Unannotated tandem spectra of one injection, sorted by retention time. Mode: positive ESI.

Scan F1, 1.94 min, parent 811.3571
large (over 15%): 811.3593
small (up to 15%): 355.0593,382.1270,383.0534,413.1877,417.1245,451.5457,461.4203,486.1738,491.2571,515.2533,521.0099,541.8532,559.9971

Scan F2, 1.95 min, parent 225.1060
large (over 15%): 185.0559,225.1067
small (up to 15%): 106.0375,117.0921,127.0748,136.9254,151.0401,156.9382,181.0871,195.0458,196.0671,200.9783,209.1519,217.9924

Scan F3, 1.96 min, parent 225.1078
large (over 15%): 225.1072
small (up to 15%): 105.0417,136.0735,141.9503,151.0337,159.0848,160.9057,191.0580,194.1022,197.0976,200.7638,201.9774,203.0573,207.1447

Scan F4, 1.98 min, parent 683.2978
large (over 15%): 337.1043,338.1059,365.1367,366.1391,683.2897
small (up to 15%): 339.0981,371.0790,421.1437,508.2534,545.9903,593.1069,617.1532,623.6060,680.6312

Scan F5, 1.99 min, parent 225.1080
large (over 15%): 225.1062
small (up to 15%): 105.0329,119.0812,149.0908,153.0387,172.9495,177.9417,179.9916,182.0958,184.9685,190.1189,205.0626,207.0952,223.0891

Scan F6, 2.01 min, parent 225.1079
large (over 15%): 225.1067
small (up to 15%): 105.0329,126.0523,152.0703,177.0110,202.9808,206.0424,206.1467,209.0869,210.0922,210.1547

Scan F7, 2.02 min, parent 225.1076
large (over 15%): 225.1072
small (up to 15%): 95.0441,99.0368,107.0818,116.0640,126.0489,183.9771,191.1113,191.7810,195.0457,201.9697,206.0847,207.0569,209.0890

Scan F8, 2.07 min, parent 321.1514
large (over 15%): 303.1387,321.1503
small (up to 15%): 115.0301,123.0527,165.0498,174.0908,178.1044,204.0670,225.0557,253.0685,277.0847,304.1389,319.1288,319.2073

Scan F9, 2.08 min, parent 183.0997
large (over 15%): 123.0762,125.0561,137.0910,165.0880,183.0981
small (up to 15%): 81.0693,98.0196,99.0378,109.0562,115.0512,141.9542,147.0724,151.0432,155.0999

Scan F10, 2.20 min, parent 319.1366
large (over 15%): 319.1358
small (up to 15%): 151.0599,155.1022,161.0612,176.9993,189.0824,200.0867,202.1152,207.1165,217.0437,255.0464,277.1352,300.1806,317.1329

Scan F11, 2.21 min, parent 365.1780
large (over 15%): 347.1672,365.1739
small (up to 15%): 129.0928,143.0533,161.0579,167.0691,209.0745,243.0880,277.0965,293.0895,324.2008,347.1158,348.1717,349.1314

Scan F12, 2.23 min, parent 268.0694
large (over 15%): 99.0400,121.0346,148.0556,165.0505,171.1074,181.1327,198.9698,205.1044,211.0519,216.9756,241.9903,247.2558,249.1218,259.0673

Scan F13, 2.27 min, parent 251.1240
large (over 15%): 251.1246
small (up to 15%): 133.0970,143.0829,152.0748,186.0297,205.0387,207.0676,213.0629,219.0621,223.0960,229.0702,231.0812,238.0749,240.0979

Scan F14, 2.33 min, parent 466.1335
large (over 15%): 124.0346,169.0457,181.0472,251.1224,267.1210,268.0759
small (up to 15%): 107.0265,127.0291,178.9921,213.0822,252.1270,271.1455,281.1388,363.0858

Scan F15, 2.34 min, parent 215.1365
large (over 15%): 155.1036,215.1349
small (up to 15%): 109.0957,111.1104,116.9835,132.0360,151.0380,151.1101,155.0599,179.1071,183.0177,188.0860,197.1265,198.1455

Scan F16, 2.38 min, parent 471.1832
large (over 15%): 283.1527,471.1848
small (up to 15%): 155.0676,173.0730,209.0754,225.0773,234.0770,278.1125,342.1693,427.1450,442.1567,468.2507,469.1387,469.2110

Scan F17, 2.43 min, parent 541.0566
large (over 15%): 156.0081,181.0468,271.0298,283.1536,343.0983,479.2447
small (up to 15%): 181.0198,267.1590,269.1334,281.1324,297.1287,480.2488,539.1763,539.2834

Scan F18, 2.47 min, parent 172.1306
large (over 15%): 154.1226,172.1308
small (up to 15%): 85.0598,95.0793,107.0847,109.0964,135.0770,136.1038,142.0688,153.0839,154.0583,155.1030,155.1208,157.0083

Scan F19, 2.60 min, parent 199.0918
large (over 15%): 91.0485,123.0393,140.0421,143.1038,155.0685,181.0481,181.0887,181.1195,188.0788,199.0925
small (up to 15%): 97.0568,106.0630,153.0884,158.0018

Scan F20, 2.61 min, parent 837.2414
large (over 15%): 156.0071,285.0192,287.0165
small (up to 15%): 249.1106,267.1210,286.0225,288.0200

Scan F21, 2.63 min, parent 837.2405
large (over 15%): 285.0198,286.0223,287.0139
small (up to 15%): 156.0077,157.0071,249.1093,249.1425,250.1219,267.1211,288.0183,292.0890,343.1007,505.1421,575.2150

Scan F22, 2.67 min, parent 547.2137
large (over 15%): 337.1026,547.2151
small (up to 15%): 247.0887,252.0838,265.1071,273.1076,281.1348,282.0966,285.1100,307.1534,338.1075,544.2051,544.7075,545.2040

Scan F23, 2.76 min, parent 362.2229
large (over 15%): 89.0534,102.0623,133.0822,137.0534,146.0926,163.0718,177.1089
small (up to 15%): 167.0654,187.1290,240.0850,276.0336,291.1921,314.2113,318.1897

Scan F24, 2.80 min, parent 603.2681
large (over 15%): 415.1635,416.1680
small (up to 15%): 227.0573,245.0669,263.0793,417.1749,433.1725

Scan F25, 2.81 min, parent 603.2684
large (over 15%): 291.1162,415.1660
small (up to 15%): 227.0577,245.0712,263.0779,307.1524,323.1495,337.1013,365.1346,413.1515,416.1689,417.1568,441.1525,601.2552

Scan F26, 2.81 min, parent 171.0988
large (over 15%): 81.0636,83.0812,97.0931,107.0820,125.0911,153.0835,155.1043,171.0975
small (up to 15%): 83.0399,91.0482,101.0170,101.0656,124.0413,127.1028

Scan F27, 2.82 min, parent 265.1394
large (over 15%): 265.1399
small (up to 15%): 99.0368,105.0458,149.0918,167.1009,176.0789,189.1274,191.1067,195.0841,207.1000,209.1207,236.1232,242.1184,249.1488

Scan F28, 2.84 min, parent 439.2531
large (over 15%): 89.0532,124.0763,133.0813,144.0729,166.0862,177.1089,188.1009,210.1130,232.1270,437.2512
small (up to 15%): 87.0397,199.1264,254.1456,428.2722

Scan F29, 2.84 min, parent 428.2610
large (over 15%): 80.0497,89.0524,90.0586,124.0779,126.1244,133.0818,155.0974,177.1084,426.1878,426.2544
small (up to 15%): 102.0628,199.1207,379.1740,425.1840

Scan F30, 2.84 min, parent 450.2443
large (over 15%): 450.2429
small (up to 15%): 122.0592,133.0832,144.0719,166.0860,177.1080,235.0953,242.1193,265.1528,439.7500,447.2314,447.2636,447.7354,448.2372

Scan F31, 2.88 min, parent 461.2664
large (over 15%): 89.0536,133.0816,144.0718,166.0866,177.1102,188.1030,210.1144,232.1319,283.1714,309.1863
small (up to 15%): 254.1365,305.1132,384.1498,458.2394

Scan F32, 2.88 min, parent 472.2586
large (over 15%): 89.0538,133.0820,155.0954,177.1090,472.2567
small (up to 15%): 80.0461,102.0620,124.0776,144.0738,146.0915,199.1223,233.0768,469.2659,469.7522

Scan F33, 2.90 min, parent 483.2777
large (over 15%): 89.0549,133.0815,144.0724,149.0907,166.0871,177.1065,188.1077,210.1120,223.0935,232.1262,267.1657,449.2727,480.2570,481.2450

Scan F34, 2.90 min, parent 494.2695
large (over 15%): 491.2578,494.2694
small (up to 15%): 133.0814,144.0743,151.0337,166.0865,177.1090,181.0444,283.1474,335.1398,337.1064,483.2843,491.7603,492.2688

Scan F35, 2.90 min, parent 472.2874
large (over 15%): 89.0523,102.0598,117.0856,124.0761,133.0804,146.0891,155.0904,177.1092,221.1515,224.1390,243.1507,261.1086,469.2743,470.2525

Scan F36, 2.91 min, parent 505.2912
large (over 15%): 89.0532,126.1232,133.0812,144.0742,166.0883,177.1076,188.0995,210.1134,221.1355,232.1273,233.0779,276.1548,505.2914
small (up to 15%): 175.0963

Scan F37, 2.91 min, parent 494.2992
large (over 15%): 89.0527,102.0625,117.0884,133.0814,134.0844,146.0915,155.0954,177.1077,199.1252,221.1368,233.0792,283.1509,491.2563
small (up to 15%): 124.0754

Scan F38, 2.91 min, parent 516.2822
large (over 15%): 516.2825
small (up to 15%): 89.0538,166.0868,211.1658,233.0804,305.1380,307.1503,309.1624,505.2955,513.2735,513.7675,513.7879,513.8266,514.2863

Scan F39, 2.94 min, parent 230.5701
large (over 15%): 105.0278,149.0560,197.0097,207.0506,215.0204,225.0621
small (up to 15%): 106.0321,145.0157,150.0597,160.9887,163.0240,178.9973,181.0355,216.0238

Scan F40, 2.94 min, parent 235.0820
large (over 15%): 233.0772,235.0821
small (up to 15%): 105.0275

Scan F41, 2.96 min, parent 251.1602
large (over 15%): 251.1603
small (up to 15%): 126.0407,127.1069,134.0567,143.0327,145.1006,208.1691,214.1096,215.1097,223.0913,232.1279,234.0855,234.1056,234.1489

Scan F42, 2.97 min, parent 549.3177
large (over 15%): 233.0780,337.1027,338.1078
small (up to 15%): 133.0799,144.0717,177.1055,188.1018,232.1257,337.1553,365.1353,547.2015

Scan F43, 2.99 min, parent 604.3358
large (over 15%): 601.8521,604.3356
small (up to 15%): 133.0808,177.1077,210.1108,276.1601,337.0960,351.1825,365.1406,391.1656,593.3427,593.8394,601.3221,602.3569

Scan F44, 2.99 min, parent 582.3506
large (over 15%): 89.0539,124.0371,124.0760,133.0812,177.1089,199.1214,221.1362,243.1510,267.1164,267.1504,268.0774,337.1048,579.3030,580.3404

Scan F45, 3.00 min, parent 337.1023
large (over 15%): 335.1812,337.1045
small (up to 15%): 85.0587,123.1215,163.0760,181.0461,207.1349,212.1332,213.8870,220.0940,234.7984,246.1613,292.1129,308.1732

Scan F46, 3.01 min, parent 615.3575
large (over 15%): 89.0537,133.0822,144.0717,166.0858,177.1088,177.1277,188.0984,254.1408,277.1008,611.8339,612.3308,613.2390,613.3561,615.3600

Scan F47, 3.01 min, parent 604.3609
large (over 15%): 87.0384,89.0532,124.0761,133.0809,155.0972,166.0846,177.1087,199.1246,277.1018,309.1856,337.1010,351.2124,601.3215
small (up to 15%): 117.0852

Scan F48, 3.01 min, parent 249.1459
large (over 15%): 231.0778,249.1445
small (up to 15%): 95.0413,107.0738,139.0267,174.0706,184.0698,184.9690,204.0994,213.1231,220.1487,230.0759,236.1029,245.1126

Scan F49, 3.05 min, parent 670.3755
large (over 15%): 133.0842,177.0845,670.3776
small (up to 15%): 89.0553,155.1011,181.0528,199.1173,221.1129,361.1643,667.3215,667.8569,667.8972,668.2725,668.3364

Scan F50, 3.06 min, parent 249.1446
large (over 15%): 249.1453
small (up to 15%): 121.0935,123.1160,149.0953,159.1088,191.1015,197.0443,197.0789,207.0988,215.0676,218.0233,218.0955,227.1188,238.9598

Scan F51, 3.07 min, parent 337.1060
large (over 15%): 337.1044
small (up to 15%): 176.0795,187.0822,202.0616,211.0933,237.0643,245.1527,261.1601,281.1142,290.1455,290.1726,319.1040,335.1474,335.1821

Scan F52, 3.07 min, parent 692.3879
large (over 15%): 133.0823,165.0877,166.0930,177.1096,181.0463,349.1937,351.2116,353.1572,353.2284,365.1345,377.1754,692.3907
small (up to 15%): 89.0537,487.2197

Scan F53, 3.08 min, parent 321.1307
large (over 15%): 321.1304
small (up to 15%): 102.0102,143.1010,151.1063,217.1159,242.0905,247.0819,290.6848,303.1772,304.1726,305.1844,319.1144,319.1525,319.2285

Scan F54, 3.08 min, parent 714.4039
large (over 15%): 89.0599,133.0857,155.0992,253.1385,383.2015,395.2226,623.9485,711.9286,714.4016
small (up to 15%): 237.1430,375.1829,414.2343,542.0567,711.3997

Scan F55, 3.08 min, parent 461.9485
large (over 15%): 133.0818,144.0745,149.0915,175.0755,221.1320,233.0728,265.1413,292.1632,421.6947,444.1781,447.2456,449.2340,459.2157,460.2724

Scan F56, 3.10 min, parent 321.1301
large (over 15%): 321.1325
small (up to 15%): 123.0371,153.0838,161.0951,203.0934,212.9575,221.0833,223.1523,237.0704,241.0209,245.0960,247.0848,252.1099,319.1231

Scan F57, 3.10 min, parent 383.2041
large (over 15%): 123.0363,167.0574,214.0998,225.1015,233.0750,365.1849,381.1829,381.2228,383.2050
small (up to 15%): 183.1078,247.1127,305.1375,321.1217,365.2472

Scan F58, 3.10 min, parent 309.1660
large (over 15%): 307.1555,309.1656
small (up to 15%): 123.1121,151.1069,178.0530,223.0902,252.2202,253.1644,265.1735,289.1502,290.1867,291.1148,293.2093,307.2232

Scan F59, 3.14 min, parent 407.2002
large (over 15%): 251.1226,405.1893,405.2275,407.2038
small (up to 15%): 137.0547,167.0644,177.0661,233.1186,239.1520,252.1281,293.1358,307.1079,388.1837,391.2170

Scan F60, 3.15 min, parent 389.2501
large (over 15%): 389.2509
small (up to 15%): 131.0801,133.0118,133.0602,166.0861,192.0917,233.1185,268.1264,322.0802,333.1727,346.2507,387.1036,387.1737,387.2344

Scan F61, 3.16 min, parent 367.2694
large (over 15%): 365.1363,365.1942
small (up to 15%): 99.0399,117.0867,123.0363,165.0854,167.1026,183.0956,204.0902,225.1013,249.1429,267.1515,331.1943,350.2045

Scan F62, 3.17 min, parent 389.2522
large (over 15%): 389.2510
small (up to 15%): 119.0807,123.0781,183.1285,205.0875,223.0680,225.0971,333.1374,335.2196,337.1002,375.2095,387.1520,387.1941,387.2709

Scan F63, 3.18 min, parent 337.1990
large (over 15%): 335.1789,337.1979
small (up to 15%): 151.1096,165.0887,183.0986,196.0880,227.1437,240.1142,273.0872,289.1057,295.0615,320.1972,321.1755,321.2197

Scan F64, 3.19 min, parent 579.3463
large (over 15%): 124.0857,133.0823,263.1487,267.1563,277.1828,337.1082,365.1327,366.1348,367.2083,559.2617,577.2192,577.2686,577.3308,579.3526

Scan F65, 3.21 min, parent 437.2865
large (over 15%): 435.2326,435.2696,437.2886
small (up to 15%): 137.0938,181.1141,191.1416,219.1012,235.0954,247.1033,281.1323,334.0968,377.2274,388.6684,417.2258

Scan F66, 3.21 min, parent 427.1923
large (over 15%): 425.2455,427.1926
small (up to 15%): 123.0346,147.0792,153.1025,163.0710,233.1193,253.1419,255.1252,367.1428,373.2167,408.2811,411.2372,424.2408

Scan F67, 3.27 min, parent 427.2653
large (over 15%): 109.0600,209.1110,411.2260,425.2164,425.2547,427.2664
small (up to 15%): 123.0746,181.0848,189.1083,225.1085,375.2540,381.2127,395.1253,408.2372

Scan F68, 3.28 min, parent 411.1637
large (over 15%): 291.1174,409.2192,409.2510,411.1663
small (up to 15%): 121.0979,135.0736,149.0919,187.1135,223.1329,233.0781,245.1565,263.1723,284.1295,351.1421

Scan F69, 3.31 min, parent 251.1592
large (over 15%): 251.1602
small (up to 15%): 101.0656,109.0589,115.0694,147.0431,171.0258,175.1089,190.0703,191.1008,211.0705,229.0885,229.1389,233.1490,246.1140

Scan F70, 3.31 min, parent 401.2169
large (over 15%): 145.0442,149.0526,151.0655,171.0972,193.0879,233.1004,399.1991,399.3248,401.2218
small (up to 15%): 111.0710,125.0899,293.0995,297.0934,368.2376

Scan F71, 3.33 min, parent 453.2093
large (over 15%): 335.1839,451.2664,453.2112
small (up to 15%): 151.0810,163.1053,209.0740,243.1194,267.1237,293.1821,336.1831,345.2169,393.2245,433.2571,450.2422

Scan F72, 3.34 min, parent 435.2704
large (over 15%): 433.2213,433.2521,435.2711
small (up to 15%): 223.0900,227.1266,278.1158,319.1324,327.0981,345.0856,377.1873,401.2186,417.2338,417.2802,418.2296

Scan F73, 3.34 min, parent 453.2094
large (over 15%): 335.1816,451.2642,453.2094
small (up to 15%): 166.0693,191.1038,209.0756,251.1294,279.1178,336.1888,377.1887,391.2054,393.2258,435.2510,450.2553

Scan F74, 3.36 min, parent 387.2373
large (over 15%): 123.0777,387.2406
small (up to 15%): 125.0937,155.1060,189.1105,191.1056,199.1282,221.1542,352.2137,369.2286,370.2394,371.2046,385.1452,385.3335

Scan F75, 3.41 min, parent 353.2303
large (over 15%): 353.2306
small (up to 15%): 121.0360,139.0694,175.1454,183.1351,193.0743,217.1587,230.1212,319.1511,331.0617,334.2037,335.1821,351.1526,351.2090

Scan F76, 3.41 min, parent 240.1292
large (over 15%): 105.0281,163.0720
small (up to 15%): 117.0860,164.0747

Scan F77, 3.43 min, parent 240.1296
large (over 15%): 105.0279,163.0721
small (up to 15%): 117.0864,123.0388,164.0764

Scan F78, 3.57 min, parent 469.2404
large (over 15%): 261.1065,467.2373,467.3008,469.2417
small (up to 15%): 99.0415,125.0551,153.0946,233.0730,248.3099,265.1225,281.1268,340.7054,433.3037,466.2456

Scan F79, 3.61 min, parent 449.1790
large (over 15%): 449.1767
small (up to 15%): 133.0607,183.0977,193.1192,203.1246,227.1220,291.1897,333.0977,333.1990,411.2356,429.2449,447.1905,447.2352,447.2780

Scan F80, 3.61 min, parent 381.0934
large (over 15%): 233.0763,379.1976,381.0933
small (up to 15%): 147.1155,175.1531,234.0757,249.1437,250.8048,252.1712,269.1436,327.2250,335.1530,365.2337,379.1759

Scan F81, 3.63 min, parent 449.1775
large (over 15%): 449.1792
small (up to 15%): 133.0591,193.1177,227.1254,241.1425,259.1535,279.1236,297.1319,333.0953,351.2169,411.2429,429.2513,447.2347,447.2691

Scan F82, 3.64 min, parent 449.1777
large (over 15%): 149.0202,149.0564,447.2344,449.1785
small (up to 15%): 89.0541,149.0936,193.0851,229.0669,233.1122,277.1804,327.1379,333.0945,341.0990,447.2870

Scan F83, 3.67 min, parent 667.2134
large (over 15%): 337.1027,353.0995,354.1032
small (up to 15%): 338.1092,351.2122,355.0975,664.3641,665.3419,665.4210

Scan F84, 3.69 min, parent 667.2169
large (over 15%): 337.1030,353.0991,354.1056
small (up to 15%): 307.1486,338.1125,351.1806,351.2220,353.2027,353.2407,355.1036,664.4019,665.3162,665.3519,665.4249

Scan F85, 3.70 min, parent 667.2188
large (over 15%): 337.1049,338.1044,353.1006
small (up to 15%): 322.2065,351.1777,353.2305,354.1006,355.1030,365.1329,549.2300,609.2437,664.3937,665.3213,665.4498

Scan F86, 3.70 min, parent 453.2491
large (over 15%): 123.0434,217.1574,334.0967,351.2021,385.2273,387.2113,391.2226,433.2953,435.2594,451.2245,451.2643
small (up to 15%): 317.1835,367.7094,450.3182

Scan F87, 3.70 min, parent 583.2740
large (over 15%): 149.1311,183.1140,223.1243,321.1778,337.1014,349.1892,395.2011,403.1750,463.2018,464.1934,523.2161,580.3573,581.2781,581.3527

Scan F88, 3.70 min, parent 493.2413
large (over 15%): 490.2804,491.2288,491.2655,491.2852,491.3448,493.2406
small (up to 15%): 121.0970,211.0945,227.1395,249.1019,327.1516,333.1663,337.1039,353.1954

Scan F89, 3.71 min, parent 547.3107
large (over 15%): 213.1136,227.1251,245.1390,337.1028,338.1176,355.2144,373.2181,401.2190,511.2911,529.3055,530.3110,545.3328
small (up to 15%): 387.2352,545.2728

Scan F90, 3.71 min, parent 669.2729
large (over 15%): 337.1045,353.0988,609.2497,667.3342,669.2725
small (up to 15%): 227.1405,338.1042,353.1946,354.0983,549.2290,610.2534,666.3953,667.2816,667.3743

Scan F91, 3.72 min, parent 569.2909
large (over 15%): 567.3135,569.2936
small (up to 15%): 125.0916,233.1112,251.1198,387.2136,395.1995,409.2224,415.2309,550.3060,566.3008,566.3707,567.2629,567.3642

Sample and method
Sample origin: Homo sapiens
Mass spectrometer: maXis
Sample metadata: clinical group: healthy; material: skin
Dataset: DrugMetabolism
MassIVE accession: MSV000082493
